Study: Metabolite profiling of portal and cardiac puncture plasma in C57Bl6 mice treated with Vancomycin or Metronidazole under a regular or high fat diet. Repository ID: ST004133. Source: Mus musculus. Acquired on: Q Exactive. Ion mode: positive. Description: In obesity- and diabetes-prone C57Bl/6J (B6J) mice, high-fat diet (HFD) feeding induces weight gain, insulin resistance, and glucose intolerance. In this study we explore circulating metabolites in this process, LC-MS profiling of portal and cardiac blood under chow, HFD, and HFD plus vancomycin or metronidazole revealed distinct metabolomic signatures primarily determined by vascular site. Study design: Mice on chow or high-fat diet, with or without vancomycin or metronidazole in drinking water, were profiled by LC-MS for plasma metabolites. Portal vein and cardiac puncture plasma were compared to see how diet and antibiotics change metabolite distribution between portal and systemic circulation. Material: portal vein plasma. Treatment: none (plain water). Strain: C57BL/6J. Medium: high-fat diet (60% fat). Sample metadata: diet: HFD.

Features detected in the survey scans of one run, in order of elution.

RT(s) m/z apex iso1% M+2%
317 515.363 1.6e5 - -
318 74.096 2.8e6 - -
318 80.020 1.2e6 - -
318 704.490 1.8e5 78 -
319 550.625 6.4e5 44 11
319 81.025 3.5e5 - -
319 114.091 2.1e5 - -
319 257.111 3.1e5 14 -
319 233.061 1.1e6 - -
319 130.158 9.1e5 - -
319 595.417 2.5e5 72 -
320 518.350 1.8e5 33 -
320 173.077 2.1e5 - -
320 100.111 1.8e5 - -
322 675.469 2.0e5 46 -
322 196.153 2.8e5 - -
322 211.042 2.8e5 - -
323 566.396 2.0e5 56 -
323 190.049 1.1e6 9 -
323 140.999 4.2e5 12 -
323 162.075 3.4e5 - -
323 180.086 3.1e5 - -
323 364.119 2.2e5 - -
323 342.137 1.7e5 - -
323 114.065 1.6e5 - -
323 646.450 2.9e5 - -
323 675.971 1.8e5 - -
324 527.399 2.0e5 45 -
324 98.983 1.9e5 - -
324 74.096 2.9e6 - -
325 460.308 2.0e5 - -
325 220.062 1.9e5 - -
325 203.978 2.7e5 - -
325 120.011 1.9e5 - -
325 244.060 1.8e5 - -
326 201.983 2.8e6 - -
326 203.034 4.1e5 - -
326 617.429 2.4e5 57 -
326 219.009 2.3e5 - -
326 260.051 2.1e5 - -
327 83.060 6.7e5 - -
327 181.052 6.1e5 - -
327 155.053 1.0e6 3 -
327 465.166 2.2e5 - -
327 708.141 1.2e6 38 16
327 248.062 7.0e5 15 -
327 183.112 5.6e5 12 -
327 226.109 2.4e5 8 -
328 312.128 2.3e5 - -
328 133.071 1.7e5 - -
328 214.084 3.2e5 - -
328 451.154 2.4e5 20 -
329 222.096 7.1e5 - -
329 79.023 6.7e5 - -
329 226.081 1.6e6 11 -
329 158.026 1.2e6 - -
329 151.096 7.7e5 - -
329 798.533 2.2e5 43 -
329 774.535 1.6e6 47 -
329 204.085 9.7e5 - -
329 780.581 9.7e5 45 -
329 83.060 7.6e5 - -
330 86.282 2.0e5 - -
330 668.463 1.9e5 - -
330 112.050 2.8e5 - -
330 216.084 7.6e5 - -
330 772.520 2.5e5 49 -
331 762.535 1.8e5 63 -
331 588.409 1.6e5 49 -
331 788.515 4.1e5 47 -
331 140.106 2.6e5 - -
331 83.168 1.7e5 - -
331 215.092 1.8e6 3 -
331 126.054 1.8e5 - -
332 790.530 2.1e6 47 -
332 792.546 2.0e6 45 -
332 344.225 1.7e6 15 -
333 724.521 2.5e6 44 -
333 327.199 2.0e5 11 -
333 387.355 2.4e5 26 -
333 360.336 1.0e6 25 33
333 794.558 4.6e5 42 20
333 205.067 1.8e6 - -
334 385.085 1.6e6 16 -
334 782.598 1.2e6 56 15
334 428.246 2.2e5 - -
334 85.393 1.7e5 - -
334 81.016 3.0e6 - -
334 83.060 6.9e5 - -
334 267.153 5.9e5 14 -
334 388.391 4.3e5 30 -
334 136.061 3.0e5 - -
335 762.499 2.4e5 - -
335 84.945 2.3e5 - -
335 750.535 2.0e6 48 -
336 756.576 4.5e5 - -
336 728.552 7.5e5 41 -
336 342.370 2.0e5 31 -
336 740.516 3.0e6 51 -
336 726.537 6.4e5 46 -
336 186.075 2.7e5 - -
336 738.500 2.3e5 56 -
337 771.564 2.3e5 - -
337 702.536 3.6e5 - -
337 700.521 6.0e5 47 -
337 332.307 3.4e5 21 -
338 745.492 3.8e5 43 15
338 778.529 1.8e5 64 -
338 276.068 3.9e5 - -
338 307.163 2.3e5 19 -
338 742.532 2.6e6 46 -
338 758.598 6.5e5 50 -
338 714.307 2.7e5 41 -
338 393.308 1.6e5 27 -
338 185.127 9.3e5 11 -
338 82.726 2.0e5 - -
339 366.289 5.6e5 27 32
339 173.091 2.0e5 - -
339 730.568 1.8e6 50 -
340 760.612 2.3e5 71 13
340 348.323 2.2e5 - -
340 581.329 2.2e5 38 -
340 296.043 2.1e5 - -
340 519.699 1.8e5 56 -
340 74.096 2.7e6 - -
340 718.531 8.8e5 44 9
340 716.516 2.2e6 43 -
340 732.583 8.1e5 45 -
340 226.142 1.9e5 18 -
340 714.500 1.6e5 43 -
341 81.016 2.6e6 - -
341 677.241 3.0e5 - -
341 270.313 4.2e5 24 -
341 254.158 2.6e5 - -
341 704.552 2.9e5 49 12
342 130.158 8.8e5 - -
342 340.355 1.5e6 26 -
343 496.216 2.6e5 - -
344 74.096 3.0e6 - -
344 374.339 3.4e5 30 -
344 468.438 4.3e5 - -
344 361.271 5.4e5 - -
344 157.060 5.2e5 9 -
344 262.178 3.1e5 19 -
345 621.298 2.6e5 37 -
345 335.092 2.9e5 13 -
345 784.505 1.7e5 46 -
345 130.158 1.5e6 - -
346 80.020 4.1e5 - -
346 365.241 1.7e5 30 -
346 417.072 1.6e5 22 -
347 368.422 2.4e6 23 3
347 81.017 2.3e6 - -
347 440.407 8.0e5 30 6
348 112.050 4.7e5 - -
348 312.324 3.3e5 26 -
348 346.308 1.6e6 24 -
348 615.174 2.6e5 40 -
348 286.308 1.7e5 20 -
348 516.191 9.6e5 27 4
348 83.060 6.1e5 - -
348 258.107 4.2e5 - -
348 214.084 2.7e5 - -
348 173.091 3.8e5 10 -
349 130.158 2.8e6 - -
349 342.370 8.4e5 24 3
349 228.267 8.8e5 18 -
349 139.049 4.3e5 - -
349 340.391 4.8e5 26 -
349 593.438 2.3e5 70 -
350 83.060 5.4e5 - -
350 259.200 2.6e5 - -
350 130.158 3.0e6 - -
350 358.225 1.8e5 21 -
351 388.251 1.2e6 21 3
351 166.071 3.0e6 7 -
351 188.053 3.8e5 - -
351 376.354 1.7e5 26 -
352 603.289 2.5e5 28 -
352 711.168 1.9e5 - -
352 83.060 5.0e5 - -
352 258.277 4.5e5 - -
352 162.075 2.0e5 - -
352 139.049 1.7e6 6 -
352 203.051 1.1e6 5 -
352 244.077 8.8e5 9 -
352 472.272 5.5e5 25 -
352 122.096 3.4e5 - -
352 242.282 2.6e5 18 -
352 337.209 2.1e5 22 -
352 114.066 1.6e5 - -
353 300.287 5.4e5 21 -
353 312.360 4.7e5 22 -
353 277.087 2.2e5 - -
353 116.106 1.7e5 - -
353 328.318 2.1e5 24 -
353 264.230 2.0e5 24 -
353 211.043 1.9e5 - -
354 200.236 9.3e5 16 -
354 169.075 9.0e5 12 -
354 80.020 3.3e5 - -
354 186.221 2.7e5 14 -
354 318.277 2.6e5 - -
354 212.117 1.3e6 14 -
354 314.339 1.8e5 - -
354 348.323 6.2e5 23 -
354 302.303 3.6e5 19 -
354 430.386 1.7e5 32 -
354 271.204 1.6e5 23 -
355 80.024 8.5e5 - -
355 226.142 1.7e5 17 -
355 245.184 1.3e6 12 -
355 570.115 1.5e6 28 13
355 323.194 2.8e5 20 -
356 80.024 8.2e5 - -
356 200.091 1.7e5 - -
356 246.093 2.5e5 - -
356 284.329 5.6e5 21 -
357 230.246 7.1e5 17 -
357 216.031 9.3e5 10 6
357 331.037 3.5e5 - -
357 80.024 7.7e5 - -
357 615.450 2.0e5 69 -
358 182.047 1.7e5 - -
358 231.169 2.8e6 12 -
358 278.246 8.0e5 18 -
358 102.127 7.6e5 - -
358 474.253 2.8e5 25 -
359 172.205 2.4e5 - -
359 146.979 8.7e5 - -
359 83.060 5.2e5 - -
359 339.204 5.3e5 24 -
360 487.175 2.8e6 20 4
360 314.303 2.6e5 24 -
360 460.237 2.4e5 22 -
360 150.054 2.1e5 - -
360 218.047 1.3e6 8 -
360 131.162 7.9e5 - -
360 509.157 7.5e5 20 5
360 330.243 1.9e5 23 -
361 163.132 6.4e5 - -
361 135.101 2.5e5 - -
361 81.017 1.6e6 - -
362 182.189 2.9e5 - -
362 282.046 2.4e5 - -
362 465.811 7.6e5 12 100
362 198.184 4.8e5 - -
362 463.813 2.6e5 - -
362 630.164 2.2e5 35 -
363 79.022 4.0e5 - -
363 328.229 1.7e5 - -
363 353.220 1.9e6 29 2
363 202.215 6.2e5 13 -
363 195.148 5.5e5 - -
363 186.221 5.5e5 - -
363 469.807 2.8e5 - -
363 139.020 2.1e5 - -
363 96.769 1.8e5 - -
363 80.024 6.2e5 - -
363 773.154 4.2e5 47 20
363 391.072 1.6e5 - -
363 409.063 1.0e6 19 -
363 425.037 4.0e5 - -
363 131.155 4.0e5 8 -
363 637.463 2.0e5 - -
364 306.240 2.0e5 14 -
364 302.212 2.8e6 18 4
364 171.148 4.9e5 - -
364 285.186 2.1e5 - -
365 102.127 7.6e5 - -
365 295.285 5.8e5 - -
365 297.282 2.0e5 - -
365 637.965 2.0e5 54 -
365 319.220 4.7e5 15 -
365 135.101 2.4e5 - -
365 228.267 2.8e5 - -
365 143.153 2.5e5 - -
366 183.091 2.3e5 - -
367 432.277 1.0e6 20 4
367 202.052 5.5e5 - -
367 300.197 3.0e6 16 5
367 228.096 1.4e6 8 -
367 430.227 1.2e6 22 3
367 250.078 1.1e6 9 -
367 628.323 4.4e5 26 -
367 118.086 2.9e5 - -
368 274.089 1.8e6 12 5
368 231.115 7.2e5 - -
368 477.167 2.2e5 20 -
368 206.080 3.6e5 14 -
368 75.099 2.6e5 - -
368 173.106 2.1e6 11 -
368 254.210 5.5e5 18 -
368 136.075 2.9e5 9 -
368 171.185 3.3e5 15 -
369 245.088 4.4e5 15 -
369 517.302 2.4e5 - -
369 102.127 9.8e5 - -
369 173.077 3.4e5 - -
369 87.055 2.5e5 - -
369 521.254 1.8e5 - -
369 124.086 5.2e5 - -
369 101.070 4.5e5 - -
369 276.197 4.2e5 15 -
369 292.225 2.2e5 - -
369 214.084 2.1e5 - -
370 516.298 8.9e5 - -
370 139.122 3.0e5 - -
370 124.075 5.6e5 7 -
370 104.061 2.3e5 - -
370 101.070 4.7e5 - -
371 257.155 2.1e5 - -
371 274.181 2.4e6 13 -
371 144.174 3.7e5 - -
371 366.106 2.4e5 18 -
371 132.047 2.0e5 - -
371 127.072 1.8e5 - -
371 86.059 7.5e5 - -
371 286.153 3.6e5 - -
371 79.023 3.4e5 - -
371 391.281 2.4e5 - -
371 91.053 2.1e5 - -
371 353.097 2.9e5 - -
372 189.122 1.2e6 - -
372 255.078 5.7e5 - -
372 77.037 4.5e5 - -
372 365.102 2.0e6 - -
372 232.062 1.5e6 - -
372 474.203 5.7e5 - -
372 120.080 1.9e5 - -
372 167.015 2.2e6 - -
372 144.981 1.8e6 - -
372 343.121 1.4e6 - -
373 150.057 2.2e6 - -
373 208.042 1.1e6 - -
373 77.037 1.4e6 - -
373 369.381 8.8e5 - -
374 78.045 1.7e6 - -
374 144.080 1.6e6 - -
374 160.080 7.0e5 - -
374 118.064 2.2e6 - -
374 91.053 8.7e5 - -
375 123.060 9.8e5 - -
375 408.303 8.5e5 - -
375 208.042 1.7e6 - -
375 160.022 1.5e6 - -
375 77.037 1.1e6 - -
376 454.075 2.9e6 - -
376 640.089 8.9e5 - -
377 108.011 3.0e6 - -
377 523.045 1.6e6 - -
377 143.048 9.1e5 - -
377 333.124 6.6e5 - -
377 160.023 5.7e5 - -
377 626.075 2.7e6 22 32
377 398.030 1.6e6 - -
377 158.026 1.1e6 - -
377 503.057 1.0e6 - -
377 273.016 9.2e5 - -
377 773.068 7.2e5 - -
377 751.087 5.8e5 - -
377 309.178 5.6e5 - -
377 378.044 4.0e5 - -
377 485.304 2.0e5 - -
378 252.033 3.6e5 - -
378 127.020 2.0e6 - -
378 400.026 3.1e5 - -
378 232.168 2.7e5 - -
378 96.371 2.0e5 - -
378 681.488 1.8e5 - -
378 319.108 6.0e5 - -
378 129.020 2.9e5 - -
378 197.091 2.5e5 - -
378 377.051 2.4e5 - -
378 327.145 1.8e5 - -
379 83.060 4.2e5 - -
379 524.047 1.8e5 - -
379 467.294 2.4e5 - -
379 128.070 2.4e5 - -
379 142.026 2.3e5 - -
379 230.063 1.6e5 - -
379 171.079 1.6e5 - -
379 146.979 4.6e5 - -
379 145.169 3.0e5 - -
379 464.310 1.8e5 - -
379 286.272 5.1e5 - -
379 114.091 2.5e5 - -
379 341.081 2.1e5 - -
379 189.029 2.0e5 - -
380 102.127 1.3e6 12 -
380 199.041 2.0e5 - -
380 256.174 2.5e5 - -
380 240.179 2.3e5 - -
380 294.998 1.6e5 - -
380 169.985 1.0e6 - -
380 196.153 1.8e5 - -
380 130.158 7.2e5 13 -
380 173.164 5.6e5 12 -
380 141.065 3.5e5 - -
381 128.017 2.6e6 - -
